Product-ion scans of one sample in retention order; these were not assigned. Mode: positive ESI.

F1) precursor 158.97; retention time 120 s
```
97.01 <10000>
79.00 <5864>
90.95 <4924>
131.98 <4822>
113.97 <4746>
118.94 <4568>
108.96 <2539>
106.99 <2056>
107.95 <1827>
74.96 <1726>
135.95 <1548>
100.94 <1498>
128.95 <1498>
115.98 <1472>
125.00 <1371>
153.96 <1345>
133.55 <1091>
98.90 <837>
```

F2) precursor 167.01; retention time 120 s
```
84.96 <10000>
102.97 <2491>
140.95 <1068>
107.92 <874>
149.01 <842>
116.97 <809>
143.99 <745>
79.21 <583>
```

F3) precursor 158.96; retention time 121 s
```
90.95 <10000>
97.01 <7710>
113.97 <4060>
118.94 <3801>
79.00 <3523>
131.98 <3210>
136.96 <2769>
108.96 <2693>
97.97 <2067>
129.98 <1919>
98.02 <1255>
116.98 <1162>
95.98 <1033>
106.99 <922>
115.98 <867>
130.98 <756>
153.96 <701>
101.95 <682>
```

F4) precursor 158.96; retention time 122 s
```
90.95 <10000>
113.97 <10000>
97.01 <6226>
79.00 <5547>
136.95 <5459>
107.95 <4041>
74.95 <2949>
108.96 <2803>
107.00 <2654>
131.98 <2654>
97.97 <2330>
100.94 <1681>
89.00 <1445>
125.96 <1180>
116.93 <1091>
88.95 <1033>
135.96 <1033>
123.99 <974>
```

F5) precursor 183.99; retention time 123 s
```
113.96 <10000>
131.98 <7217>
97.97 <5991>
90.95 <5352>
74.95 <2261>
136.95 <2113>
159.97 <1418>
115.98 <1290>
118.95 <1143>
108.96 <1050>
114.97 <854>
141.96 <798>
149.98 <798>
116.97 <774>
117.98 <688>
128.94 <633>
150.96 <461>
98.97 <418>
```

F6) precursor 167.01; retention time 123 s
```
84.96 <10000>
102.97 <2201>
158.96 <978>
143.97 <929>
126.07 <782>
136.98 <782>
80.95 <709>
108.09 <685>
138.95 <636>
120.94 <562>
138.99 <562>
103.06 <513>
144.00 <489>
```

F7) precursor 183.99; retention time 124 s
```
97.97 <10000>
113.97 <9365>
131.98 <8960>
90.95 <4463>
136.96 <2368>
108.96 <2007>
115.98 <1600>
74.95 <1404>
118.95 <1250>
141.96 <1053>
114.97 <943>
116.97 <833>
117.98 <757>
154.96 <636>
160.98 <636>
174.98 <614>
100.95 <603>
84.95 <548>
```

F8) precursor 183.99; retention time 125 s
```
97.97 <10000>
113.97 <9253>
131.97 <7476>
74.95 <3618>
90.95 <3254>
136.96 <2910>
115.98 <2803>
118.95 <1578>
132.98 <1043>
108.96 <947>
154.97 <947>
116.97 <746>
160.97 <679>
117.98 <660>
146.96 <603>
159.97 <603>
99.97 <555>
102.37 <526>
```

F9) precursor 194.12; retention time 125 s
```
135.05 <10000>
107.05 <8472>
79.06 <2551>
105.05 <1632>
104.58 <1565>
84.95 <1394>
194.11 <1259>
138.95 <1224>
107.03 <1122>
168.95 <1088>
108.06 <1055>
187.94 <1055>
91.06 <1021>
128.99 <986>
136.95 <919>
117.03 <850>
138.99 <748>
131.08 <476>
```

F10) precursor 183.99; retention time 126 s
```
97.97 <10000>
131.97 <8325>
90.95 <7764>
113.97 <7388>
141.96 <4006>
108.96 <3333>
159.97 <3254>
118.94 <2739>
74.95 <2693>
115.98 <1643>
154.97 <1190>
114.97 <923>
136.96 <876>
119.95 <657>
148.98 <595>
92.95 <563>
102.95 <563>
75.95 <548>
```

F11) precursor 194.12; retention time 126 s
```
107.05 <10000>
135.05 <9258>
194.12 <1825>
90.95 <662>
141.98 <635>
125.45 <622>
82.93 <463>
140.90 <450>
89.06 <436>
154.96 <410>
168.99 <410>
```

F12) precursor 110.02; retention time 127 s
```
87.01 <10000>
96.01 <8193>
95.01 <3948>
93.51 <3542>
84.50 <3137>
90.95 <2435>
102.51 <2251>
97.01 <2067>
99.95 <1808>
75.49 <1698>
96.51 <1698>
75.00 <1550>
105.02 <1476>
83.00 <1218>
109.94 <886>
88.53 <701>
106.02 <701>
```

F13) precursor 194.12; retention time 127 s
```
135.05 <10000>
107.05 <7397>
194.12 <2888>
110.91 <953>
107.96 <825>
142.99 <726>
97.01 <683>
170.91 <668>
102.97 <612>
109.93 <555>
118.03 <540>
123.02 <540>
159.97 <512>
108.06 <498>
188.93 <498>
182.97 <469>
104.01 <455>
142.02 <455>
```

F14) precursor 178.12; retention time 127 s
```
91.06 <10000>
119.05 <2966>
178.12 <2620>
92.06 <1252>
108.96 <775>
136.00 <709>
83.98 <643>
94.91 <626>
104.01 <511>
132.00 <511>
129.98 <445>
106.04 <412>
```

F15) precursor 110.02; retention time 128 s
```
96.01 <10000>
93.51 <3386>
105.02 <2961>
75.50 <2211>
87.00 <2069>
99.95 <1561>
78.00 <1542>
84.50 <1460>
96.51 <1237>
95.51 <1075>
75.00 <994>
90.90 <953>
87.05 <690>
87.51 <649>
84.09 <609>
94.01 <588>
106.96 <507>
90.95 <467>
```

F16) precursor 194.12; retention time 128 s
```
135.05 <10000>
107.05 <6909>
194.12 <2690>
79.05 <1223>
108.06 <844>
136.05 <685>
173.99 <623>
176.08 <623>
84.96 <611>
118.96 <599>
133.09 <477>
166.94 <464>
89.06 <440>
```

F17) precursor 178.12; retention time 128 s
```
91.06 <10000>
119.05 <4109>
178.12 <3511>
150.01 <1248>
172.96 <948>
145.95 <882>
154.94 <882>
137.02 <832>
174.99 <699>
89.94 <665>
82.17 <616>
144.09 <616>
171.02 <533>
135.95 <499>
112.99 <433>
143.97 <433>
```

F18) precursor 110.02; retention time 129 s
```
96.01 <10000>
87.01 <7080>
75.50 <3774>
105.02 <3035>
98.51 <2878>
99.95 <2490>
93.01 <2101>
88.67 <1985>
96.51 <1907>
97.01 <1907>
86.08 <1868>
84.01 <1674>
95.01 <1362>
97.03 <1362>
85.97 <1245>
86.07 <1206>
105.51 <1206>
86.01 <1089>
```

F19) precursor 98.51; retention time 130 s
```
96.01 <10000>
87.01 <5674>
93.51 <3013>
90.95 <2588>
87.51 <2278>
85.51 <1815>
93.01 <1737>
86.18 <1621>
92.51 <1506>
96.05 <425>
```

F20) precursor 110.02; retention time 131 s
```
96.01 <10000>
87.01 <8203>
87.51 <4670>
84.50 <3713>
98.51 <3354>
86.01 <2156>
96.51 <1677>
105.00 <1527>
84.62 <1437>
86.51 <1317>
105.02 <1317>
75.00 <1198>
75.50 <1198>
90.90 <1168>
95.01 <1168>
84.00 <1078>
96.11 <928>
97.95 <869>
```

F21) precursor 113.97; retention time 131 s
```
90.95 <10000>
108.96 <2073>
100.95 <1261>
76.52 <508>
84.23 <401>
```

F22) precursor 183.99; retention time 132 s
```
113.97 <10000>
131.98 <5957>
97.97 <4841>
90.95 <3699>
118.94 <3267>
115.98 <3088>
136.96 <2224>
108.96 <1969>
74.95 <1766>
84.95 <1259>
132.97 <928>
154.96 <801>
159.97 <686>
100.44 <623>
98.98 <610>
116.98 <597>
149.98 <559>
100.94 <534>
```

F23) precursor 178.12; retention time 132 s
```
91.06 <10000>
119.05 <3564>
178.12 <2800>
92.06 <751>
77.01 <608>
120.06 <596>
107.95 <465>
106.99 <405>
```

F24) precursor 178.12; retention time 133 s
```
91.06 <10000>
178.13 <2422>
119.05 <2266>
84.96 <1012>
155.45 <602>
99.01 <566>
121.49 <518>
178.03 <470>
89.94 <446>
96.01 <434>
119.09 <434>
160.68 <434>
120.05 <410>
```

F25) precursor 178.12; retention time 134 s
```
91.06 <10000>
119.05 <4248>
178.12 <3071>
92.06 <1655>
119.01 <806>
100.92 <784>
167.01 <741>
84.96 <719>
102.94 <697>
83.06 <676>
140.96 <566>
123.00 <545>
90.95 <523>
149.02 <501>
```

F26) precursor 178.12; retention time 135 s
```
91.06 <10000>
119.05 <3081>
92.06 <1807>
84.96 <1226>
178.12 <1000>
90.95 <790>
155.99 <790>
131.98 <774>
148.06 <758>
126.96 <629>
141.00 <613>
88.95 <581>
119.09 <565>
99.01 <548>
80.99 <500>
104.01 <500>
128.94 <500>
145.99 <435>
```

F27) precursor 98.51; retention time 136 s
```
96.01 <10000>
87.01 <4292>
84.00 <1564>
93.51 <1564>
75.50 <1309>
93.01 <1273>
86.01 <1127>
```

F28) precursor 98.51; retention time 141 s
```
96.01 <10000>
87.01 <8301>
90.95 <4939>
84.50 <4250>
83.51 <1903>
89.95 <1700>
93.51 <1660>
86.01 <1620>
86.50 <1498>
84.58 <1012>
83.99 <567>
```

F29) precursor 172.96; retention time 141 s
```
90.90 <10000>
149.94 <5449>
108.92 <4075>
122.02 <2766>
131.93 <1996>
144.94 <1497>
104.01 <1351>
126.92 <1310>
118.91 <1164>
97.01 <1060>
107.95 <998>
146.92 <977>
150.94 <853>
132.04 <790>
102.95 <769>
130.95 <707>
77.45 <686>
142.98 <665>
```

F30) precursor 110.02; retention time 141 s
```
96.01 <10000>
87.01 <9805>
86.51 <1061>
103.02 <955>
76.52 <682>
78.00 <637>
96.52 <591>
99.95 <591>
100.95 <591>
95.51 <530>
95.96 <530>
98.51 <485>
90.95 <454>
97.01 <439>
81.94 <409>
```

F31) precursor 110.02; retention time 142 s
```
96.01 <10000>
87.01 <8999>
99.95 <2397>
84.00 <1312>
87.51 <1169>
95.02 <1119>
84.50 <934>
98.52 <908>
75.50 <875>
78.00 <850>
90.95 <673>
94.01 <630>
102.96 <622>
86.01 <605>
93.51 <530>
90.90 <488>
95.08 <471>
95.51 <421>
```

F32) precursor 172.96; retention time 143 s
```
90.90 <10000>
108.92 <3713>
149.94 <2908>
131.93 <2101>
126.93 <1832>
127.00 <1344>
122.02 <1328>
92.90 <1294>
167.95 <1193>
173.08 <975>
150.02 <958>
84.96 <840>
139.94 <740>
150.95 <706>
118.94 <622>
117.02 <605>
107.95 <588>
121.96 <571>
```

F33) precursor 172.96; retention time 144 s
```
90.91 <10000>
108.92 <3879>
149.94 <3230>
92.90 <2786>
173.09 <2605>
126.93 <2188>
99.00 <1979>
131.93 <1537>
122.02 <1484>
117.02 <1250>
80.06 <1224>
89.91 <1198>
143.98 <1198>
97.00 <938>
151.55 <938>
155.98 <938>
144.94 <911>
114.95 <886>
```

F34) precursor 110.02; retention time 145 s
```
87.01 <10000>
96.01 <9731>
84.50 <1833>
86.01 <1368>
93.51 <1357>
99.95 <975>
75.50 <894>
95.01 <777>
102.51 <765>
90.95 <754>
105.01 <684>
84.01 <580>
87.51 <545>
106.02 <545>
86.51 <511>
96.51 <511>
79.06 <487>
88.08 <429>
```

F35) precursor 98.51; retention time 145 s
```
96.01 <10000>
87.01 <9150>
93.51 <5532>
90.95 <4468>
93.01 <3474>
92.49 <2837>
86.99 <2625>
86.51 <2554>
84.50 <2128>
88.95 <1915>
92.38 <780>
```

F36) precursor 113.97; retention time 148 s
```
90.95 <10000>
108.96 <4609>
100.95 <1354>
89.95 <597>
91.95 <490>
```

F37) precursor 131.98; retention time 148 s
```
90.95 <10000>
126.97 <4514>
108.96 <3672>
118.91 <2659>
108.92 <2321>
113.96 <2152>
90.90 <1984>
126.92 <1730>
100.95 <1519>
128.94 <1434>
84.96 <1309>
131.98 <928>
128.81 <844>
```

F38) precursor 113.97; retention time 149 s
```
90.95 <10000>
108.96 <2976>
100.95 <1234>
```

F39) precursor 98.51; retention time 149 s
```
96.01 <10000>
84.50 <4155>
90.95 <3210>
96.51 <2634>
93.51 <2534>
78.00 <1824>
87.01 <1453>
85.00 <1418>
98.51 <1385>
89.95 <811>
85.53 <608>
```

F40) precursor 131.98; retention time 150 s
```
90.95 <10000>
90.91 <6387>
108.92 <3428>
108.96 <2961>
97.01 <1609>
113.96 <1376>
87.05 <1259>
91.95 <1189>
125.96 <1025>
92.76 <792>
110.04 <769>
117.01 <769>
126.96 <723>
108.49 <699>
99.00 <652>
132.07 <629>
79.00 <606>
89.91 <559>
```

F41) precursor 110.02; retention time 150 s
```
87.01 <10000>
96.01 <9229>
99.95 <2710>
90.95 <2693>
84.50 <1783>
75.50 <1573>
84.01 <1486>
96.51 <1224>
98.51 <1206>
95.51 <1189>
90.31 <927>
93.51 <769>
95.10 <769>
105.02 <734>
83.51 <699>
105.52 <647>
103.01 <629>
88.01 <577>
```

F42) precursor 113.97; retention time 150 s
```
90.95 <10000>
108.96 <2625>
100.95 <1243>
91.06 <816>
89.95 <584>
113.96 <538>
99.51 <445>
```

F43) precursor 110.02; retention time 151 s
```
96.01 <10000>
87.01 <9609>
78.00 <1753>
105.02 <1688>
95.01 <1580>
99.95 <1559>
90.95 <1515>
87.51 <1450>
95.51 <1342>
87.49 <1212>
98.51 <1169>
90.90 <1039>
88.95 <866>
93.51 <866>
110.03 <823>
105.52 <779>
75.50 <757>
86.01 <757>
```

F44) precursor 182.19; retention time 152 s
```
113.96 <10000>
131.98 <7886>
97.97 <7690>
90.95 <4663>
141.96 <3750>
136.95 <3364>
182.19 <3076>
74.96 <2549>
91.05 <2212>
135.97 <2019>
102.95 <1923>
158.97 <1923>
132.98 <1875>
138.10 <1827>
147.04 <1635>
74.93 <1587>
92.97 <1538>
113.94 <1538>
```

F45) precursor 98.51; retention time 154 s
```
96.01 <10000>
90.95 <9316>
87.01 <7197>
95.52 <3257>
98.51 <3181>
94.01 <2727>
86.01 <2576>
88.01 <2576>
```

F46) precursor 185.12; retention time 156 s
```
185.12 <10000>
90.95 <3052>
116.97 <3052>
112.01 <1444>
94.00 <1307>
159.06 <1117>
160.91 <1090>
105.50 <1008>
150.97 <981>
142.08 <927>
171.10 <927>
74.94 <899>
108.96 <899>
74.95 <872>
87.95 <872>
184.96 <872>
133.96 <845>
89.94 <817>
```

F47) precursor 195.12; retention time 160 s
```
135.05 <10000>
107.05 <3767>
161.02 <1388>
114.43 <1048>
119.96 <1048>
127.94 <1048>
134.93 <1020>
136.05 <991>
84.96 <963>
81.05 <822>
156.98 <822>
110.07 <793>
171.03 <793>
95.05 <680>
113.63 <623>
132.06 <623>
```

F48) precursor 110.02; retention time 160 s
```
96.01 <10000>
87.01 <9521>
99.95 <4165>
104.02 <3413>
95.02 <2457>
86.51 <2423>
90.95 <2083>
87.18 <2048>
97.01 <1980>
96.51 <1946>
76.60 <1672>
86.00 <1570>
84.00 <1501>
90.91 <1467>
105.02 <1433>
93.01 <1296>
75.00 <1229>
107.52 <1092>
```

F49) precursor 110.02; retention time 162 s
```
96.01 <10000>
87.01 <9639>
86.48 <1558>
99.95 <1355>
75.00 <993>
92.51 <835>
109.96 <790>
84.50 <767>
90.94 <767>
96.51 <722>
87.70 <700>
95.02 <677>
107.95 <609>
96.20 <451>
```

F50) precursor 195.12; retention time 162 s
```
107.05 <10000>
136.05 <2328>
149.44 <1897>
114.95 <1552>
135.06 <1466>
173.99 <1422>
84.96 <1379>
128.92 <1337>
172.98 <1250>
90.95 <1207>
181.00 <1164>
188.93 <1164>
158.98 <1121>
135.01 <1035>
92.90 <948>
160.99 <948>
194.91 <905>
145.74 <474>
```

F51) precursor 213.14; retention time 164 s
```
129.05 <10000>
145.04 <3384>
79.02 <3079>
90.90 <2876>
111.04 <2318>
113.02 <2217>
108.92 <1879>
213.14 <1844>
95.02 <1810>
149.94 <1556>
84.96 <1506>
95.01 <1455>
130.05 <1235>
191.16 <1133>
126.93 <1083>
75.03 <1066>
77.01 <1066>
147.94 <964>
```

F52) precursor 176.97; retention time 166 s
```
91.06 <10000>
151.07 <2776>
119.05 <2100>
96.03 <2064>
133.88 <2064>
95.01 <1921>
94.90 <1780>
115.91 <1743>
153.02 <1602>
84.96 <1531>
107.06 <1494>
107.52 <1317>
131.98 <1317>
90.95 <1246>
106.07 <1246>
95.90 <1210>
159.02 <1210>
166.10 <1174>
```

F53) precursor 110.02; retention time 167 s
```
87.01 <10000>
96.01 <9980>
96.51 <2314>
90.95 <2184>
95.51 <2184>
90.91 <1943>
102.52 <1179>
87.06 <1070>
108.02 <1048>
75.50 <983>
78.00 <961>
85.01 <895>
100.94 <873>
93.51 <764>
107.96 <677>
93.01 <655>
84.50 <611>
88.96 <437>
```

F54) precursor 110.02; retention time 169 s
```
87.01 <10000>
96.01 <7847>
93.50 <1647>
98.51 <1647>
90.95 <1556>
99.95 <1556>
96.50 <1497>
91.34 <1467>
79.00 <1227>
86.01 <1198>
104.52 <1198>
90.90 <1078>
97.01 <1078>
75.50 <1048>
102.02 <988>
84.50 <928>
92.05 <839>
97.73 <509>
```

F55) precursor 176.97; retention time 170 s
```
91.06 <10000>
119.05 <3213>
95.01 <2715>
151.07 <2625>
131.98 <2307>
120.01 <2217>
108.96 <2081>
85.52 <2036>
86.01 <1991>
122.04 <1901>
96.62 <1855>
100.97 <1720>
150.02 <1720>
77.99 <1675>
134.00 <1675>
91.23 <1493>
153.94 <1493>
120.03 <1403>
```

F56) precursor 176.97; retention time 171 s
```
95.01 <10000>
91.06 <8955>
119.05 <4883>
90.95 <2861>
133.06 <2827>
152.99 <2827>
79.00 <2155>
150.98 <1919>
102.98 <1549>
173.04 <1549>
107.02 <1515>
88.00 <1482>
125.96 <1414>
113.98 <1346>
120.98 <1346>
132.01 <1346>
106.52 <1313>
146.96 <1313>
```

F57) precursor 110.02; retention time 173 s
```
96.01 <10000>
87.00 <7617>
84.01 <2081>
93.51 <1824>
84.50 <1438>
90.95 <1052>
96.51 <901>
93.01 <837>
95.02 <837>
86.50 <794>
102.01 <794>
107.03 <794>
110.06 <751>
90.90 <622>
98.51 <536>
99.95 <515>
96.06 <408>
```

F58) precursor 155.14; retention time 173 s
```
90.95 <10000>
108.96 <2249>
151.07 <2009>
131.98 <1818>
136.00 <1722>
150.97 <1531>
112.91 <1339>
147.93 <1148>
100.94 <526>
```

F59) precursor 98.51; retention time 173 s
```
95.01 <10000>
93.51 <7954>
75.50 <4092>
87.01 <3865>
89.85 <3750>
96.01 <3635>
95.74 <1932>
90.95 <1364>
```

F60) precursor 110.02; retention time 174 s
```
87.01 <10000>
96.01 <6187>
99.95 <2031>
93.01 <1969>
93.51 <1969>
78.00 <1908>
84.61 <1846>
107.96 <1846>
84.50 <1692>
86.01 <1447>
97.52 <1261>
87.06 <1200>
101.52 <1046>
106.97 <1016>
99.58 <923>
84.00 <431>
96.47 <400>
```

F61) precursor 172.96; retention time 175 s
```
90.91 <10000>
149.94 <2522>
131.93 <2135>
108.92 <2048>
122.02 <1332>
173.08 <673>
81.07 <630>
130.97 <559>
100.03 <544>
103.96 <530>
91.06 <501>
104.01 <501>
126.93 <501>
132.00 <473>
144.94 <458>
89.94 <444>
107.92 <444>
167.96 <430>
```

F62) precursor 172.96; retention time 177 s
```
90.90 <10000>
108.91 <3369>
126.93 <2708>
122.02 <2349>
150.02 <2155>
131.93 <1409>
116.99 <1271>
132.01 <1188>
85.10 <1022>
109.04 <1022>
136.92 <1022>
149.93 <967>
173.08 <746>
89.91 <690>
84.96 <635>
95.02 <552>
167.95 <552>
86.56 <442>
```

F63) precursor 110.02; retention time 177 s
```
87.01 <10000>
96.01 <7354>
84.50 <2458>
97.01 <1921>
99.95 <1757>
90.90 <1736>
90.95 <1736>
105.01 <1591>
93.51 <1488>
95.51 <1033>
86.01 <1013>
75.50 <950>
98.51 <847>
77.00 <806>
88.01 <785>
102.01 <744>
105.50 <640>
95.02 <517>
```

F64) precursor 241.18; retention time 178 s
```
129.05 <10000>
130.05 <3057>
113.02 <2438>
145.04 <2190>
90.73 <1736>
156.05 <1736>
241.18 <1736>
201.09 <1447>
185.95 <1405>
217.96 <1281>
213.12 <1240>
223.16 <1240>
183.08 <1157>
149.94 <1116>
207.98 <1033>
77.01 <992>
84.08 <950>
95.01 <909>
```

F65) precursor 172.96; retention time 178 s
```
90.91 <10000>
108.92 <3269>
149.94 <3113>
122.02 <1643>
80.99 <1532>
126.93 <1500>
144.94 <1106>
173.08 <1058>
92.90 <869>
131.94 <648>
132.99 <584>
173.10 <553>
151.07 <537>
108.77 <521>
121.96 <521>
100.97 <506>
99.00 <490>
119.91 <442>
```

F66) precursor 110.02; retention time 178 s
```
87.01 <10000>
105.02 <6484>
96.01 <5249>
93.51 <2500>
86.50 <1428>
84.50 <1339>
98.51 <1214>
90.95 <1161>
106.01 <1161>
86.53 <1071>
99.95 <1036>
104.02 <893>
95.52 <875>
87.50 <857>
96.51 <839>
103.94 <804>
86.89 <732>
90.91 <696>
```

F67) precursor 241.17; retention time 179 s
```
129.05 <10000>
113.02 <4612>
241.18 <4539>
145.04 <3875>
111.04 <3469>
223.16 <2510>
130.05 <2067>
117.00 <2030>
134.96 <1660>
205.03 <1587>
79.03 <1512>
136.91 <1365>
127.03 <1218>
143.05 <1181>
109.07 <1033>
131.02 <1033>
131.04 <922>
212.15 <849>
```

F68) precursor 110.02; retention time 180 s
```
96.01 <10000>
87.01 <2917>
98.51 <1586>
90.95 <1484>
89.77 <928>
84.51 <894>
86.01 <826>
93.01 <826>
86.51 <573>
95.51 <573>
106.01 <557>
90.90 <523>
87.51 <506>
92.90 <455>
93.51 <439>
105.02 <421>
```

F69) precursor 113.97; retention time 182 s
```
90.95 <10000>
108.96 <5430>
100.95 <1974>
113.96 <844>
91.95 <493>
74.94 <471>
```

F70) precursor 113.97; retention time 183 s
```
90.95 <10000>
108.96 <4834>
100.95 <1759>
89.96 <633>
91.94 <438>
```

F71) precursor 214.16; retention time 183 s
```
149.94 <10000>
79.02 <9629>
90.90 <8892>
108.91 <4563>
131.93 <2673>
147.09 <2120>
146.93 <1981>
171.11 <1890>
77.04 <1843>
128.92 <1752>
84.96 <1659>
116.01 <1659>
140.96 <1659>
169.95 <1567>
174.14 <1521>
173.14 <1475>
131.09 <1383>
144.93 <1383>
```

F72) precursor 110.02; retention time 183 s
```
96.01 <10000>
87.01 <7539>
99.95 <1932>
90.95 <1783>
87.51 <1401>
105.02 <1401>
93.51 <977>
86.51 <955>
84.50 <934>
84.01 <913>
96.10 <892>
96.51 <892>
95.51 <870>
107.02 <870>
75.00 <849>
106.52 <743>
98.01 <722>
90.07 <701>
```

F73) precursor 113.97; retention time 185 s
```
90.95 <10000>
108.96 <4158>
100.95 <1003>
```

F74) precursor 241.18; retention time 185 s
```
129.05 <10000>
145.04 <6162>
113.02 <4312>
241.17 <3735>
95.02 <984>
222.16 <866>
131.03 <815>
147.02 <730>
77.01 <696>
193.05 <662>
177.16 <611>
207.09 <577>
127.03 <560>
130.05 <543>
151.07 <526>
158.96 <526>
114.02 <475>
207.13 <475>
```

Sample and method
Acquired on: maXis
Run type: blank
Project: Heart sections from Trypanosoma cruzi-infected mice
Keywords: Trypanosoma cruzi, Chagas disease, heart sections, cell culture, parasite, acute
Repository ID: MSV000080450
